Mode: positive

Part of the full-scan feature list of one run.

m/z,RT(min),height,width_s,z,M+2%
273.954,4.51,6.9e3,2,-,-
229.143,4.51,5.6e3,1,-,-
168.025,4.51,5.0e3,65,-,-
218.151,4.52,5.7e3,2,-,-
255.945,4.53,1.2e4,10,-,-
181.123,4.54,4.4e3,3,-,-
272.933,4.55,8.3e3,5,-,-
415.167,4.55,6.4e3,8,-,-
557.221,4.56,7.5e3,3,1,-
218.154,4.56,6.1e3,3,-,-
219.896,4.58,3.5e3,4,-,-
237.002,4.60,6.0e3,6,-,-
287.173,4.60,7.4e3,3,-,-
282.907,4.61,3.6e3,4,-,-
272.936,4.61,8.9e3,13,-,-
316.246,4.61,4.7e3,2,-,-
367.137,4.62,6.4e3,3,1,-
261.110,4.62,4.2e3,5,-,-
231.907,4.63,6.9e3,22,-,-
250.177,4.64,1.6e4,7,1,-
218.977,4.65,3.7e3,3,-,-
301.074,4.67,4.9e3,25,-,-
599.285,4.67,3.8e3,2,-,-
218.151,4.67,5.7e3,6,-,-
415.166,4.69,5.3e3,25,-,-
104.010,4.69,3.6e3,3,-,-
271.188,4.70,1.2e4,2,-,-
273.951,4.71,3.6e3,5,-,-
247.176,4.71,4.2e3,3,-,-
282.907,4.71,3.7e3,2,-,-
223.063,4.72,3.6e3,3,-,-
223.066,4.72,3.7e3,3,-,-
237.002,4.73,5.9e3,3,-,-
292.153,4.73,2.1e4,3,1,-
583.255,4.73,1.5e4,3,-,-
208.944,4.73,6.9e3,164,-,-
165.047,4.75,7.0e3,123,2,-
465.146,4.75,5.3e3,3,-,-
156.041,4.75,9.3e3,285,2,-
232.927,4.75,7.1e3,7,-,-
126.992,4.75,5.3e3,16,-,-
158.028,4.76,2.7e4,139,-,-
176.555,4.76,4.4e3,141,-,-
359.291,4.77,5.0e3,2,-,-
218.148,4.77,5.0e3,3,-,-
206.190,4.77,3.5e3,3,-,-
255.010,4.78,3.4e3,23,-,-
272.936,4.79,9.3e3,4,-,-
256.954,4.81,3.6e3,18,-,-
219.899,4.81,4.1e3,63,-,-
134.118,4.83,5.6e3,138,-,-
110.009,4.83,1.7e4,136,-,-
633.253,4.83,9.9e3,3,1,-
355.263,4.83,9.0e3,3,1,-
373.275,4.83,3.6e3,3,-,-
225.911,4.83,3.5e3,24,-,-
232.927,4.84,7.0e3,11,-,-
237.002,4.84,5.4e3,2,-,-
282.907,4.84,3.9e3,7,-,-
408.085,4.85,1.0e4,4,1,-
440.114,4.85,5.8e3,4,1,-
218.151,4.85,5.7e3,8,1,-
309.131,4.86,9.7e3,3,-,-
240.232,4.86,6.6e3,3,-,-
365.275,4.86,8.2e3,3,1,-
343.295,4.86,5.9e3,2,1,-
273.951,4.86,3.7e3,4,-,-
255.157,4.87,4.4e3,3,-,-
103.956,4.87,4.1e3,12,-,-
255.945,4.87,1.3e4,88,-,-
272.936,4.88,8.6e3,8,-,-
232.930,4.88,6.9e3,5,-,-
282.903,4.89,3.5e3,2,-,-
350.140,4.89,3.7e3,3,-,-
488.268,4.90,1.6e4,3,1,-
244.638,4.90,1.1e4,3,2,-
432.310,4.90,9.6e3,3,1,-
472.299,4.91,1.6e4,3,1,7
265.150,4.91,5.4e3,3,-,-
253.642,4.91,4.9e3,2,-,-
301.285,4.91,5.2e3,3,-,-
98.961,4.91,4.3e3,43,-,-
339.265,4.91,3.5e3,3,-,-
605.547,4.92,3.5e3,16,1,-
82.015,4.93,6.8e3,125,-,-
231.910,4.95,6.6e3,3,-,-
185.115,4.96,7.6e3,122,-,-
616.175,4.97,1.7e4,4,1,11
344.218,4.97,4.3e3,3,-,-
123.040,4.97,1.4e4,140,-,-
245.080,4.98,7.5e3,3,-,-
385.306,4.98,6.1e3,2,1,-
237.002,4.98,5.8e3,7,-,-
245.077,4.98,6.9e3,3,-,-
218.151,4.98,6.0e3,13,-,-
144.983,5.00,4.8e3,39,-,-
88.952,5.01,2.3e4,2,-,-
318.875,5.01,1.2e4,2,-,-
188.919,5.01,1.2e4,2,-,-
316.928,5.01,7.5e3,2,-,-
